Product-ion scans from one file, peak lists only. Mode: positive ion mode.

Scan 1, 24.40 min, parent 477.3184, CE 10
477.2854 Th / 1
477.3184 Th / 100

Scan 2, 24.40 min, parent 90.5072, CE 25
56.9650 Th / 15
57.9350 Th / 18
77.0130 Th / 6
78.9991 Th / 5
84.9459 Th / 6
88.0045 Th / 100

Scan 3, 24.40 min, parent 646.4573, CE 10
111.9475 Th / 6
122.1411 Th / 5
189.0667 Th / 6
189.1895 Th / 3
192.9691 Th / 3
228.2255 Th / 6
286.9406 Th / 6
320.9355 Th / 6
507.8598 Th / 5
512.7815 Th / 5
546.8408 Th / 30
547.3428 Th / 13
646.4547 Th / 100

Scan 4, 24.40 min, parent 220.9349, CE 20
80.9478 Th / 17
82.0764 Th / 4
89.0599 Th / 22
90.9768 Th / 100
95.9546 Th / 4
107.8564 Th / 4
112.1476 Th / 4
150.9650 Th / 5
156.1845 Th / 5
159.0821 Th / 5
184.8890 Th / 6

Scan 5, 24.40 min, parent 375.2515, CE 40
69.8919 Th / 3
71.1020 Th / 4
80.9479 Th / 16
81.0837 Th / 5
82.9451 Th / 6
90.9770 Th / 25
147.0643 Th / 4
178.2268 Th / 8
214.1062 Th / 3
249.1107 Th / 12
331.1271 Th / 5
368.8707 Th / 4
370.0799 Th / 4
375.2514 Th / 100

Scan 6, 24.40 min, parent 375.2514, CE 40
56.0770 Th / 2
80.9480 Th / 17
82.9451 Th / 8
90.9769 Th / 26
102.0055 Th / 2
102.0941 Th / 4
115.9642 Th / 7
155.1583 Th / 4
159.9192 Th / 3
178.2292 Th / 6
184.8891 Th / 6
224.9706 Th / 5
238.8821 Th / 5
245.2606 Th / 3
249.1104 Th / 11
295.8359 Th / 5
305.3775 Th / 5
335.0422 Th / 4
343.8935 Th / 4
375.2515 Th / 100

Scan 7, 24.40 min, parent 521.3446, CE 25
59.0477 Th / 1
89.0584 Th / 1
133.0846 Th / 1
264.2680 Th / 1
521.3447 Th / 100

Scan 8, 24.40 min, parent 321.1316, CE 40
80.9478 Th / 9
95.0856 Th / 6
136.9742 Th / 7
171.0628 Th / 9
173.0785 Th / 100
184.8597 Th / 20
184.8890 Th / 91
185.8888 Th / 8
215.0894 Th / 10
256.8442 Th / 5
271.0307 Th / 6
303.1429 Th / 6

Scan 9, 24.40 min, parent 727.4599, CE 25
89.0586 Th / 2
133.0849 Th / 1
184.0725 Th / 1
727.4601 Th / 100

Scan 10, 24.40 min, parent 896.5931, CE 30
57.0648 Th / 5
71.0805 Th / 12
85.0962 Th / 7
87.0391 Th / 100
89.0547 Th / 8
133.0812 Th / 4
247.2015 Th / 11
291.2280 Th / 8

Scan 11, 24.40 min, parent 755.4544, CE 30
89.0556 Th / 1
121.0609 Th / 1
133.0819 Th / 1
755.4541 Th / 100

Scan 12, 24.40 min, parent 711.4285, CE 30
89.0559 Th / 1
121.0611 Th / 1
133.0824 Th / 1
343.2217 Th / 2
711.4281 Th / 100

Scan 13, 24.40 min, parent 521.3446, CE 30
59.0475 Th / 1
89.0580 Th / 1
264.2676 Th / 1
521.3448 Th / 100

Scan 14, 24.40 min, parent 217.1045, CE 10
135.9262 Th / 2
153.9368 Th / 2
176.9529 Th / 6
176.9716 Th / 1
193.9986 Th / 1
217.1047 Th / 100

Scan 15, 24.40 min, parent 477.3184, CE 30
89.0587 Th / 1
137.0591 Th / 1
337.1618 Th / 1
477.3184 Th / 100

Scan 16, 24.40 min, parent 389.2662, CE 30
89.0580 Th / 1
133.0844 Th / 1
184.8877 Th / 1
249.1089 Th / 1
389.2663 Th / 100

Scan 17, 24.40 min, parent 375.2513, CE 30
80.9479 Th / 3
82.9451 Th / 2
90.9770 Th / 16
115.9642 Th / 2
131.8409 Th / 1
148.8179 Th / 1
154.0450 Th / 1
176.2028 Th / 1
184.8886 Th / 2
192.1601 Th / 1
213.0800 Th / 1
238.9714 Th / 1
249.1090 Th / 1
251.9327 Th / 1
260.8893 Th / 1
274.8472 Th / 1
276.7546 Th / 1
279.7921 Th / 1
317.3164 Th / 1
338.9503 Th / 1
356.1107 Th / 1
375.2512 Th / 100

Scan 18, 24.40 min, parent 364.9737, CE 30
80.9480 Th / 12
90.9767 Th / 9
178.2271 Th / 8
198.9878 Th / 8
202.9827 Th / 9
228.9983 Th / 100

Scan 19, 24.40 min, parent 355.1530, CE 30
80.9480 Th / 22
82.9448 Th / 10
90.9765 Th / 12
122.0575 Th / 4
142.9386 Th / 62
184.8887 Th / 11
198.9872 Th / 6
202.9822 Th / 8
218.9047 Th / 4
228.9981 Th / 88
229.9956 Th / 20
246.9003 Th / 5
273.9691 Th / 7
290.8892 Th / 13
308.8999 Th / 63
309.9004 Th / 10
326.9102 Th / 4
331.9160 Th / 6
355.1523 Th / 100

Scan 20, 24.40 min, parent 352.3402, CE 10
311.3132 Th / 2
329.3241 Th / 27
352.3402 Th / 100

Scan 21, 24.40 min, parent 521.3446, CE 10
520.5085 Th / 1
521.3447 Th / 100

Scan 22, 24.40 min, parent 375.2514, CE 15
80.9478 Th / 1
82.9450 Th / 1
90.9768 Th / 3
158.9642 Th / 1
228.9983 Th / 2
238.9076 Th / 1
260.8893 Th / 1
306.8947 Th / 2
375.2510 Th / 100

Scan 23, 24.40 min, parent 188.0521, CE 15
64.9275 Th / 1
88.0214 Th / 3
93.0570 Th / 7
106.0646 Th / 1
123.9635 Th / 10
128.0697 Th / 1
146.9791 Th / 3
188.0522 Th / 100

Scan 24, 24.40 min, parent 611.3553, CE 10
610.4009 Th / 1
611.3552 Th / 100
611.4660 Th / 1

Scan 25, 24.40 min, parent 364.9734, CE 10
228.9983 Th / 100
296.8661 Th / 12
364.9735 Th / 6

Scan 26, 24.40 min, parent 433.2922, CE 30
89.0585 Th / 1
293.1354 Th / 1
433.2921 Th / 100

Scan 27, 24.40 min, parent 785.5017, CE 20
184.0696 Th / 1
727.4588 Th / 1
785.5027 Th / 100

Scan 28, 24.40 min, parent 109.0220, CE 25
70.9419 Th / 7
71.9403 Th / 4
72.9372 Th / 5
74.9977 Th / 12
77.0011 Th / 9
77.9987 Th / 9
86.0063 Th / 96
87.0039 Th / 100
88.9521 Th / 4
95.0114 Th / 11
96.0090 Th / 12
98.0132 Th / 11
109.0218 Th / 4

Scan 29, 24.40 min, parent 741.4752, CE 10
741.4764 Th / 100

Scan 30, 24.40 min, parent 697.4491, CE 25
697.4501 Th / 100

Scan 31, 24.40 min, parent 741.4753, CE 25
683.4339 Th / 1
741.4764 Th / 100

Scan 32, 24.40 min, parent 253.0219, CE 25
136.9744 Th / 9
160.9742 Th / 7
162.9900 Th / 12
168.0005 Th / 8
177.0056 Th / 4
178.9849 Th / 5
181.0004 Th / 5
184.8890 Th / 78
205.0007 Th / 20
207.0162 Th / 100

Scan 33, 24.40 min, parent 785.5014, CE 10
785.5027 Th / 100

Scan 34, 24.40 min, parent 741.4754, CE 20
741.4762 Th / 100

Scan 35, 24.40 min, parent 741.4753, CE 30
741.4761 Th / 100

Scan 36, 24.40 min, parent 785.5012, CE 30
184.0695 Th / 1
727.4600 Th / 1
785.5021 Th / 100

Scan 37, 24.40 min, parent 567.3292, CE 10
566.3748 Th / 16
567.3296 Th / 100
567.3750 Th / 2

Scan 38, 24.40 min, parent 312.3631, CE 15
80.9479 Th / 3
91.0543 Th / 2
96.9218 Th / 3
141.9587 Th / 3
143.9592 Th / 3
161.9701 Th / 3
184.8889 Th / 3
229.8935 Th / 7
230.8903 Th / 11
247.9040 Th / 14
248.8695 Th / 2
248.9009 Th / 23
265.9148 Th / 6
266.9115 Th / 4
270.9201 Th / 3
271.8316 Th / 3
271.9176 Th / 4
277.0965 Th / 2
288.8409 Th / 2
289.8428 Th / 11
312.3630 Th / 100

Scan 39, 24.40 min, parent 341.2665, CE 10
80.9479 Th / 2
107.9666 Th / 2
122.0575 Th / 2
178.2248 Th / 2
228.9981 Th / 5
299.9259 Th / 13
300.0863 Th / 1
300.8775 Th / 9
300.9079 Th / 3
301.0745 Th / 2
317.9206 Th / 1
317.9375 Th / 2
318.8879 Th / 3
318.9191 Th / 1
323.2763 Th / 7
341.2661 Th / 100

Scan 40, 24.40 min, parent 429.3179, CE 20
80.9478 Th / 2
90.9767 Th / 2
178.2264 Th / 3
220.9344 Th / 2
238.9075 Th / 1
239.9051 Th / 4
288.9223 Th / 1
359.0292 Th / 4
429.3192 Th / 100

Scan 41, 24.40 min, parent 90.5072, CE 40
56.9650 Th / 34
57.9350 Th / 100
65.0387 Th / 4
74.9377 Th / 11
75.9355 Th / 5
84.9458 Th / 6

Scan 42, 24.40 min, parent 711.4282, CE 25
89.0559 Th / 1
121.0612 Th / 1
133.0824 Th / 1
343.2218 Th / 1
711.4281 Th / 100

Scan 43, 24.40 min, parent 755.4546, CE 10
754.5232 Th / 1
755.4542 Th / 100

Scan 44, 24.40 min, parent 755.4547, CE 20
89.0557 Th / 1
133.0821 Th / 1
755.4541 Th / 100

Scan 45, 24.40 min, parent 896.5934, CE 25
71.0806 Th / 9
85.0963 Th / 6
87.0392 Th / 100
89.0548 Th / 8
131.0656 Th / 7
133.0813 Th / 6
247.2016 Th / 9
291.2281 Th / 12

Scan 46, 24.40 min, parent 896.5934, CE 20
71.0807 Th / 6
85.0964 Th / 5
87.0392 Th / 100
89.0549 Th / 7
131.0657 Th / 11
133.0813 Th / 8
175.0921 Th / 6
219.1186 Th / 13
247.2016 Th / 5
291.2281 Th / 14
896.5935 Th / 9

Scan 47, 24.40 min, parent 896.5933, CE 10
87.0392 Th / 3
219.1185 Th / 1
879.5665 Th / 1
896.5929 Th / 100

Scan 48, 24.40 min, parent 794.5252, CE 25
57.0655 Th / 7
71.0812 Th / 21
73.0241 Th / 100
85.0969 Th / 15
87.0398 Th / 18
89.0555 Th / 39
117.0505 Th / 5
121.0607 Th / 6
131.0663 Th / 7
133.0819 Th / 32
147.0765 Th / 6
161.0770 Th / 4
165.0872 Th / 8
175.0928 Th / 4
177.1084 Th / 8
205.1035 Th / 14
247.2023 Th / 20
273.2181 Th / 4
291.2287 Th / 33

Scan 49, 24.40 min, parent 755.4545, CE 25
89.0557 Th / 1
133.0821 Th / 1
755.4541 Th / 100

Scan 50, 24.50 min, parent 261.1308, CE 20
261.1311 Th / 100

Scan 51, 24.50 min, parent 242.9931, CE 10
90.9766 Th / 7
106.9505 Th / 7
178.9594 Th / 6
184.8891 Th / 69
201.9759 Th / 19
202.0004 Th / 12
205.0157 Th / 7
207.0163 Th / 100
220.0117 Th / 9
242.9919 Th / 14

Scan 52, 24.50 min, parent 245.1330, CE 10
82.0084 Th / 1
90.9768 Th / 1
97.9682 Th / 1
107.0588 Th / 1
107.9668 Th / 2
128.1316 Th / 1
162.9067 Th / 3
173.0134 Th / 27
176.0014 Th / 2
184.8889 Th / 13
186.8871 Th / 1
196.0289 Th / 5
202.9985 Th / 2
203.9710 Th / 5
203.9939 Th / 1
204.0076 Th / 4
204.0188 Th / 9
207.0164 Th / 19
209.0118 Th / 22
222.0071 Th / 2
222.0183 Th / 6
245.1334 Th / 100

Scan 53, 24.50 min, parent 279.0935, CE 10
66.9430 Th / 1
80.9480 Th / 9
90.9764 Th / 3
98.0472 Th / 1
124.0534 Th / 1
126.8733 Th / 1
130.8424 Th / 1
149.0232 Th / 6
191.0817 Th / 1
193.8505 Th / 1
205.0864 Th / 1
210.9044 Th / 1
229.0350 Th / 3
257.3167 Th / 1
279.0928 Th / 100

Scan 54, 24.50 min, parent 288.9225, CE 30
80.9480 Th / 30
82.9453 Th / 13
88.0757 Th / 5
90.9768 Th / 100
106.0861 Th / 8
113.0571 Th / 6
184.8888 Th / 8
200.9827 Th / 4
203.8759 Th / 6
224.9712 Th / 6
228.9985 Th / 17
230.9931 Th / 22
237.8934 Th / 6

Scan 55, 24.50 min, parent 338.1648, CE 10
297.1378 Th / 8
315.1487 Th / 78
333.1592 Th / 100
338.1647 Th / 66

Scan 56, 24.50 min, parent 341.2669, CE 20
152.9471 Th / 1
318.1213 Th / 1
323.2766 Th / 2
341.2665 Th / 100

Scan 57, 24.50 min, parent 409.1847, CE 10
67.0942 Th / 1
128.8990 Th / 2
217.0463 Th / 2
229.2431 Th / 1
274.9486 Th / 2
278.8930 Th / 2
287.1844 Th / 1
311.7562 Th / 1
340.8632 Th / 2
344.7952 Th / 2
350.8929 Th / 2
362.8629 Th / 1
367.8131 Th / 2
367.8403 Th / 2
372.0434 Th / 1
385.9495 Th / 2
386.8014 Th / 2
409.1837 Th / 100

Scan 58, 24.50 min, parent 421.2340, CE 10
60.9640 Th / 2
64.0809 Th / 2
70.9590 Th / 1
75.9624 Th / 2
81.9937 Th / 1
89.0826 Th / 2
120.0599 Th / 1
216.7740 Th / 2
216.9233 Th / 3
217.0250 Th / 2
226.9517 Th / 2
256.7419 Th / 2
342.0631 Th / 2
364.7054 Th / 2
379.8186 Th / 2
380.8172 Th / 3
387.6672 Th / 2
389.0256 Th / 2
397.8263 Th / 2
398.8310 Th / 3
414.4209 Th / 2
421.2335 Th / 100

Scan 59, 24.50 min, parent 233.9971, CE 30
98.0601 Th / 5
175.0037 Th / 17
192.9698 Th / 17
210.9806 Th / 100
219.1171 Th / 4
228.9908 Th / 11
233.9968 Th / 15

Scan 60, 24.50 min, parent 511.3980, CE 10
78.8955 Th / 2
135.0265 Th / 2
220.7786 Th / 1
223.0205 Th / 2
232.2917 Th / 2
306.8939 Th / 3
341.2474 Th / 2
378.9290 Th / 1
469.2614 Th / 2
507.5022 Th / 2
511.3976 Th / 100

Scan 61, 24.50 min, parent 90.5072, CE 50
56.9649 Th / 12
57.9350 Th / 100
74.9377 Th / 9

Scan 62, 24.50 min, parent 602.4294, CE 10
73.9143 Th / 7
98.1358 Th / 5
164.9504 Th / 5
173.0785 Th / 16
199.8376 Th / 6
217.8535 Th / 6
226.9584 Th / 6
264.7032 Th / 5
289.0320 Th / 6
297.3319 Th / 6
319.9671 Th / 6
394.3351 Th / 6
406.1903 Th / 5
411.8662 Th / 5
471.3300 Th / 6
480.7942 Th / 5
494.3012 Th / 8
502.8140 Th / 100
503.3169 Th / 35
526.7791 Th / 6
531.9524 Th / 6
602.4285 Th / 80

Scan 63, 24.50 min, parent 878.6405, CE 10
89.0548 Th / 1
133.0813 Th / 2
177.1078 Th / 2
221.1340 Th / 1
309.1867 Th / 1
353.2142 Th / 1
397.2397 Th / 1
679.4090 Th / 13
680.4120 Th / 1
861.6131 Th / 2
878.6398 Th / 100

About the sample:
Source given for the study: Homo sapiens
Data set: Recurrent unidentified spectra of human urine (consensus spectra)
